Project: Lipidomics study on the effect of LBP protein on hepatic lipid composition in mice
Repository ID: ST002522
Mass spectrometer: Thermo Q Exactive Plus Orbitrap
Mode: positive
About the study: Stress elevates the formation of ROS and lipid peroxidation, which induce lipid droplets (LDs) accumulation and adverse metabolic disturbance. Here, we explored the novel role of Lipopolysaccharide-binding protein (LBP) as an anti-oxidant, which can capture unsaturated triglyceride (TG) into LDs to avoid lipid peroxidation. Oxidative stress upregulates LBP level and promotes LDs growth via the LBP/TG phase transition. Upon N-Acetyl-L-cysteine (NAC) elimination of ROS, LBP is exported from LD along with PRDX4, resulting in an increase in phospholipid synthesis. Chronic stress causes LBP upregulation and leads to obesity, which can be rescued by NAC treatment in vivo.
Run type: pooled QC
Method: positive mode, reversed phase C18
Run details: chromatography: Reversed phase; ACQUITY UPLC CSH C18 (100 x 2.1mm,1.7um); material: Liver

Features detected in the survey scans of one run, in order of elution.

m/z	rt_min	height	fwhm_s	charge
904.8284	16.18	9.2e6	5	-
211.9422	16.18	9.1e6	5	-
205.4323	16.18	7.8e6	4	-
877.7233	16.22	1.2e7	8	1
224.6994	16.25	1.7e7	9	-
1753.5184	16.25	1.6e7	9	1
856.7471	16.25	1.5e7	6	1
903.8073	16.25	5.6e6	15	-
873.2485	16.25	5.3e6	6	1
855.7422	16.27	1.7e7	6	-
872.6897	16.27	1.6e7	7	1
968.8616	16.27	1.5e7	10	1
881.7576	16.27	1.2e7	5	-
899.8907	16.27	1.2e7	10	-
224.9503	16.27	1.1e7	9	-
899.7021	16.27	8.0e6	5	-
269.2257	16.28	1.1e7	9	-
301.2235	16.30	1.6e7	5	-
224.1887	16.30	9.2e6	5	-
980.8609	16.30	9.0e6	4	1
927.7421	16.30	7.0e6	5	-
905.7555	16.30	6.5e6	5	-
224.1956	16.30	6.1e6	4	-
883.7642	16.30	2.6e6	12	-
230.9430	16.32	1.5e7	5	-
230.6997	16.32	1.5e7	5	-
1006.8788	16.32	1.4e7	5	1
551.5028	16.32	1.0e7	5	-
230.9503	16.32	9.8e6	5	-
623.5029	16.32	8.7e6	4	-
992.8625	16.32	8.5e6	4	1
224.4396	16.32	6.3e6	4	-
649.5189	16.32	5.7e6	4	-
1778.5235	16.32	5.5e6	4	1
1752.5012	16.32	5.3e6	5	-
237.2037	16.32	3.5e6	6	-
237.1964	16.37	7.5e6	8	-
237.4475	16.37	4.5e6	8	-
663.4538	16.37	2.1e6	8	-
944.8591	16.39	7.1e6	7	-
301.2322	16.39	6.3e6	14	-
1741.5174	16.39	3.4e6	7	1
215.1895	16.40	8.4e6	5	-
237.7004	16.42	8.8e6	5	-
929.7538	16.42	7.6e6	9	1
237.9514	16.42	5.4e6	5	-
651.5352	16.42	4.7e6	4	-
221.6932	16.42	4.4e6	5	-
221.9445	16.42	2.9e6	4	-
1000.8310	16.44	1.4e7	9	1
1008.8949	16.44	1.1e7	9	1
994.8782	16.44	8.5e6	7	1
907.7731	16.44	7.2e6	7	1
1026.8453	16.44	2.5e6	8	-
224.6997	16.46	1.6e7	5	-
903.7390	16.46	1.1e7	5	1
231.2038	16.46	1.1e7	6	-
899.6820	16.46	1.0e7	6	-
625.5186	16.46	9.9e6	4	-
231.4544	16.46	7.1e6	11	-
1780.5345	16.46	4.4e6	4	-
884.8416	16.46	3.4e6	5	-
1756.5356	16.49	5.0e6	4	-
274.2736	16.49	2.1e6	9	-
212.1953	16.53	1.5e7	6	2
212.4395	16.53	1.4e7	5	-
918.8470	16.53	1.3e7	8	1
879.7402	16.53	9.9e6	18	-
212.4460	16.53	9.8e6	5	-
890.8047	16.53	3.4e6	7	-
551.5025	16.56	1.6e7	8	1
875.2577	16.56	6.5e6	9	-
857.7592	16.58	1.4e7	6	1
880.7415	16.58	7.7e6	17	-
874.3322	16.58	4.1e6	9	-
874.9118	16.60	1.3e7	10	-
225.4541	16.63	1.2e7	8	-
883.7708	16.63	1.0e7	9	1
905.7539	16.63	8.0e6	17	1
599.5036	16.63	7.2e6	5	-
970.8796	16.64	1.1e7	7	1
887.7872	16.64	1.1e7	6	-
627.5348	16.64	3.8e6	12	-
1784.5723	16.64	3.1e6	17	-
820.7378	16.66	6.3e6	14	-
237.7006	16.66	4.0e6	4	-
231.1965	16.68	6.8e6	6	-
1002.8479	16.68	6.4e6	8	1
946.7855	16.69	8.7e6	8	1
844.7355	16.69	7.3e6	10	-
949.8024	16.69	6.7e6	12	-
563.5014	16.69	6.4e6	5	-
1720.5373	16.69	5.9e6	7	-
868.7383	16.69	5.6e6	8	-
895.7570	16.69	5.5e6	7	-
918.7540	16.69	4.1e6	7	-
215.6928	16.73	6.0e6	6	-
1746.5518	16.73	5.4e6	6	-
215.9439	16.73	3.4e6	6	-
1772.5664	16.73	2.0e6	5	-
274.2732	16.73	1.8e6	10	-
222.1964	16.74	1.1e7	4	-
894.7544	16.74	9.8e6	13	-
589.5179	16.74	8.0e6	7	1
222.4472	16.74	6.2e6	4	-
222.2032	16.74	5.6e6	5	-
591.5344	16.74	4.9e6	7	-
893.7529	16.74	4.5e6	5	-
215.6992	16.74	3.6e6	5	-
228.7008	16.74	3.1e6	5	-
215.9496	16.74	2.2e6	6	-
886.8555	16.76	1.0e7	5	-
887.8603	16.76	9.5e6	4	-
912.8703	16.76	7.0e6	4	1
238.4554	16.76	2.4e6	7	-
1004.8624	16.78	7.0e6	6	1
934.8201	16.78	5.6e6	5	1
238.2042	16.78	3.9e6	8	-
231.7002	16.79	1.4e7	4	-
908.8050	16.79	1.3e7	4	-
1010.9100	16.79	1.2e7	3	1
269.2258	16.79	9.2e6	6	-
996.8934	16.79	9.2e6	3	1
231.9511	16.79	9.1e6	4	-
931.7714	16.79	8.2e6	4	-
231.7076	16.79	6.5e6	5	-
301.2316	16.79	5.1e6	13	-
982.8763	16.79	4.9e6	4	-
957.8629	16.79	4.4e6	12	-
231.9579	16.79	4.4e6	12	-
964.8304	16.81	1.4e7	6	1
855.7388	16.82	4.0e6	5	-
920.8630	16.84	1.2e7	6	1
1647.4462	16.84	8.0e6	4	1
881.8132	16.84	5.2e6	9	-
1651.4443	16.84	3.9e6	4	-
212.6926	16.85	1.5e7	6	-
212.6991	16.85	1.2e7	5	-
212.9434	16.85	9.2e6	6	-
859.7721	16.85	7.2e6	6	-
212.9498	16.85	6.3e6	7	-
947.8791	16.89	1.4e7	16	-
885.7895	16.89	6.5e6	5	-
629.5497	16.89	4.6e6	8	-
631.5643	16.89	2.1e6	10	-
752.7479	16.91	1.6e7	5	1
972.8918	16.91	1.5e7	12	1
605.5470	16.91	1.4e7	11	1
735.7203	16.91	1.3e7	4	1
225.9579	16.91	1.2e7	8	-
301.2274	16.91	1.0e7	13	-
877.2812	16.91	4.6e6	4	-
804.7798	16.91	4.5e6	12	-
1787.5926	16.91	4.4e6	5	-
884.8033	16.92	8.1e6	4	-
876.3336	16.92	3.3e6	7	-
881.7544	16.94	1.0e7	18	1
907.7732	16.94	8.0e6	16	1
966.8474	16.94	4.6e6	13	-
232.2043	16.94	3.8e6	11	-
940.8296	16.95	1.7e7	6	1
1004.8604	16.95	6.2e6	7	-
232.4554	16.95	2.5e6	9	-
1720.4632	16.98	1.2e7	4	1
823.7573	16.98	2.7e6	9	-
591.5336	17.00	1.2e7	5	1
1749.5806	17.00	5.7e6	6	1
216.1969	17.00	4.2e6	4	-
216.2028	17.00	2.4e6	6	-
222.9579	17.00	2.1e6	5	-
984.8859	17.00	2.1e6	7	-
634.5406	17.00	1.4e6	8	-
238.7086	17.00	1.3e6	7	-
222.7004	17.02	7.6e6	6	2
1723.5745	17.02	5.2e6	7	1
222.9513	17.02	4.6e6	6	-
565.5175	17.02	4.4e6	5	-
222.7071	17.02	3.9e6	6	-
617.5499	17.02	3.9e6	6	-
1775.5947	17.02	2.8e6	4	1
908.8573	17.02	2.0e6	6	-
563.5383	17.02	1.7e6	5	-
897.7708	17.03	1.6e7	13	-
921.7708	17.03	1.2e7	11	-
834.7889	17.03	1.1e7	5	1
806.5686	17.03	5.8e6	6	-
792.7789	17.03	5.4e6	6	1
1000.9261	17.03	5.2e6	5	1
844.7374	17.03	4.7e6	12	-
949.8039	17.03	4.4e6	9	-
951.8186	17.03	4.2e6	9	-
947.7854	17.03	3.3e6	12	-
229.2043	17.03	3.3e6	7	-
944.7690	17.03	3.0e6	12	1
760.5825	17.03	2.7e6	7	-
1013.9316	17.03	2.7e6	10	-
775.7510	17.03	1.8e6	5	-
561.5233	17.03	1.3e6	4	-
1006.8765	17.05	6.0e6	10	-
895.7638	17.05	5.6e6	8	-
968.8604	17.05	5.6e6	7	1
1150.9919	17.05	5.2e6	6	1
1177.0089	17.05	4.1e6	5	1
967.8499	17.05	3.6e6	13	-
1008.8878	17.05	2.5e6	8	-
358.3669	17.05	1.6e6	6	-
218.6988	17.05	1.5e6	5	-
636.5551	17.05	1.5e6	5	-
888.8717	17.06	7.8e6	4	-
1124.9787	17.06	5.1e6	11	1
914.8888	17.06	4.2e6	5	1
1098.9614	17.06	3.2e6	10	1
855.7372	17.06	2.5e6	10	-
992.8611	17.06	2.1e6	5	-
959.8005	17.06	1.9e6	5	-
818.7203	17.06	1.7e6	6	-
910.8226	17.08	8.8e6	7	1
936.8391	17.08	7.0e6	5	1
933.7838	17.08	3.9e6	5	1
935.8026	17.10	4.3e6	10	-
631.5654	17.12	1.7e7	4	1
232.7079	17.12	7.5e6	7	-
232.9589	17.12	5.0e6	5	-
232.7151	17.12	3.9e6	7	-
664.4560	17.12	2.1e6	15	-
219.9512	17.14	1.6e7	6	-
226.4549	17.14	1.5e7	6	-
226.2113	17.14	1.4e7	6	2
226.4620	17.14	9.2e6	6	-
219.9581	17.14	8.5e6	5	-
301.2231	17.14	7.4e6	8	-
232.9655	17.14	2.6e6	8	-
899.7428	17.14	2.5e6	7	-
219.7073	17.15	1.5e7	5	2
949.8959	17.15	1.0e7	15	-
1713.5786	17.15	9.7e6	3	1
301.2298	17.15	7.1e6	6	-
905.7490	17.15	6.9e6	6	-
1791.6253	17.15	4.2e6	5	1
213.1969	17.15	2.9e6	5	-
1738.5811	17.15	2.8e6	6	-
270.2290	17.17	1.4e6	12	-
974.9097	17.18	1.5e7	11	1
909.7854	17.18	1.1e7	11	1
789.7675	17.18	9.7e6	6	1
1014.9421	17.18	5.4e6	11	1
1074.9628	17.18	3.5e6	4	-
923.8770	17.18	2.3e6	10	-
1763.5948	17.18	2.2e6	8	-
912.8357	17.20	1.3e7	5	1
968.8609	17.20	4.0e6	4	-
1032.8934	17.20	3.6e6	7	1
936.8019	17.20	2.5e6	5	-
834.7888	17.20	2.5e6	4	-
602.5223	17.20	1.7e6	35	-
1006.8789	17.22	1.1e7	4	1
883.7697	17.22	1.0e7	15	1
1153.0083	17.22	9.7e6	9	1
1126.9930	17.22	8.5e6	14	1
1179.0249	17.22	6.4e6	10	1
965.8709	17.22	2.7e6	5	-
1203.0232	17.22	1.8e6	7	-
313.2729	17.22	1.5e6	206	-
523.4502	17.22	1.4e6	9	-
915.8131	17.22	1.2e6	6	-
218.9442	17.22	9.4e5	28	-
980.8624	17.23	9.8e6	4	-
1100.9781	17.23	6.0e6	11	1
825.7721	17.23	2.6e6	119	1
1177.0058	17.23	2.0e6	6	-
857.7545	17.23	2.0e6	8	-
1150.9918	17.23	1.5e6	10	-
948.8924	17.25	1.5e7	15	-
1205.0383	17.25	1.5e6	13	-
1753.6089	17.25	1.5e6	6	-
591.5336	17.25	1.1e6	8	-
339.2885	17.25	1.0e6	15	-
979.8516	17.25	9.6e5	6	-
223.2108	17.25	8.9e5	4	-
970.8769	17.27	1.0e7	8	1
589.5548	17.27	7.4e6	7	1
619.5653	17.27	3.0e6	6	1
1779.6218	17.27	1.7e6	5	-
867.7762	17.27	1.5e6	5	-
680.4797	17.27	1.4e6	16	-
229.9595	17.27	1.2e6	4	-
841.7598	17.27	1.0e6	4	-
810.7892	17.28	1.1e7	4	1
537.5232	17.28	8.4e6	4	1
845.7940	17.28	3.2e6	5	-
223.2046	17.28	2.6e6	5	-
274.2733	17.28	2.5e6	39	-
593.5496	17.28	2.4e6	5	-
229.7084	17.28	2.0e6	6	-
970.7826	17.28	1.4e6	15	-
908.7729	17.28	1.4e6	7	-
997.8949	17.28	1.0e6	14	-
871.8072	17.28	8.9e5	6	-
1008.8931	17.30	9.6e6	12	1
565.5525	17.30	3.7e6	6	1
591.5704	17.30	2.6e6	4	-
794.7947	17.30	1.5e6	7	-
1467.0045	17.30	9.4e5	7	-
990.8829	17.32	3.5e6	5	1
1082.9474	17.32	2.1e6	13	1
1206.0410	17.32	1.3e6	14	-
1141.0082	17.32	1.0e6	7	-
407.3664	17.32	8.9e5	6	-
914.8525	17.33	1.3e7	9	1
964.8675	17.33	8.7e6	5	1
938.8540	17.36	1.2e7	6	1
1102.9936	17.36	1.1e7	6	1
1028.9555	17.36	4.9e6	6	1
994.8779	17.36	1.6e6	12	1
383.3302	17.36	1.2e6	28	-
1214.1072	17.36	1.1e6	11	-
1016.9569	17.38	1.3e7	4	1
1002.9418	17.38	9.7e6	7	1
1042.9724	17.38	5.1e6	7	1
937.8173	17.38	4.5e6	8	-
633.5814	17.38	4.3e6	5	1
233.2121	17.38	4.3e6	5	2
1076.9779	17.38	2.8e6	8	1
233.4629	17.38	2.8e6	5	-
1013.9280	17.38	2.2e6	4	-
963.8347	17.38	2.1e6	8	-
233.2193	17.38	2.0e6	5	-
1054.9715	17.38	1.8e6	7	-
239.7162	17.38	1.6e6	5	-
659.5966	17.38	1.5e6	4	-
233.4700	17.38	1.5e6	7	-
1069.9914	17.38	1.4e6	6	-
210.0790	17.38	1.4e6	11	-
989.8497	17.38	1.1e6	8	-
897.7254	17.38	9.0e5	9	-
1155.0244	17.39	1.7e7	8	1
976.9251	17.39	1.6e7	5	1
607.5655	17.39	8.9e6	4	1
964.9223	17.39	8.4e6	5	1
226.7081	17.39	7.3e6	4	2
1181.0389	17.39	7.1e6	7	1
950.9063	17.39	7.0e6	5	1
226.9590	17.39	4.6e6	4	-
226.7153	17.39	4.2e6	4	-
758.5686	17.39	3.5e6	34	-
782.5678	17.39	3.0e6	16	1
226.9660	17.39	2.8e6	4	-
220.2042	17.39	2.5e6	5	-
885.7849	17.39	2.5e6	7	-
1767.6239	17.39	1.7e6	5	1
301.2208	17.39	1.6e6	7	-
210.1332	17.39	1.4e6	17	-
220.2106	17.39	1.4e6	8	-
1239.1179	17.39	1.3e6	10	1
794.7197	17.39	1.1e6	24	-
911.8005	17.41	7.2e6	6	1
864.7992	17.41	3.2e6	127	-
886.7846	17.41	3.2e6	8	-
806.5680	17.41	2.8e6	16	-
1159.9784	17.41	1.8e6	7	1
892.7371	17.41	1.5e6	8	-
1213.1016	17.41	1.5e6	9	-
1133.9634	17.41	1.3e6	9	-
966.8836	17.43	4.5e6	12	1
791.7838	17.43	3.0e6	5	-
938.8164	17.43	2.4e6	4	-
940.8675	17.44	1.0e7	12	1
808.8092	17.44	5.3e6	6	1
1034.9102	17.44	3.1e6	6	1
855.7385	17.44	1.6e6	20	-
996.8934	17.44	1.5e6	14	-
1207.0519	17.44	1.3e6	20	1
832.8098	17.46	4.3e6	5	1
1036.9232	17.46	3.0e6	8	1
858.8263	17.46	2.9e6	5	1
880.7425	17.46	1.6e6	41	-
1143.0251	17.46	1.2e6	7	1
1081.9321	17.46	9.2e5	5	-
998.9082	17.48	3.5e6	8	-
1005.9581	17.48	1.5e6	20	-
972.8930	17.50	1.2e7	7	1
591.5704	17.50	1.1e7	6	1
942.8856	17.50	1.0e7	11	1
894.8447	17.50	9.4e6	6	1
563.5384	17.50	2.7e6	6	1
1347.2408	17.50	9.9e5	5	-
565.5542	17.52	1.3e7	5	1
768.5524	17.52	4.2e6	6	1
823.7564	17.52	3.8e6	49	-
810.5990	17.52	3.8e6	6	1
760.5818	17.52	3.7e6	5	1
821.7407	17.52	3.3e6	35	-
818.7217	17.52	3.2e6	7	1
786.5993	17.52	3.2e6	13	1
619.6015	17.52	2.3e6	5	1
759.5715	17.52	1.9e6	42	-
978.8443	17.52	1.9e6	24	-
807.5709	17.52	1.8e6	6	1
968.7681	17.52	1.8e6	7	1
792.5518	17.52	1.6e6	7	1
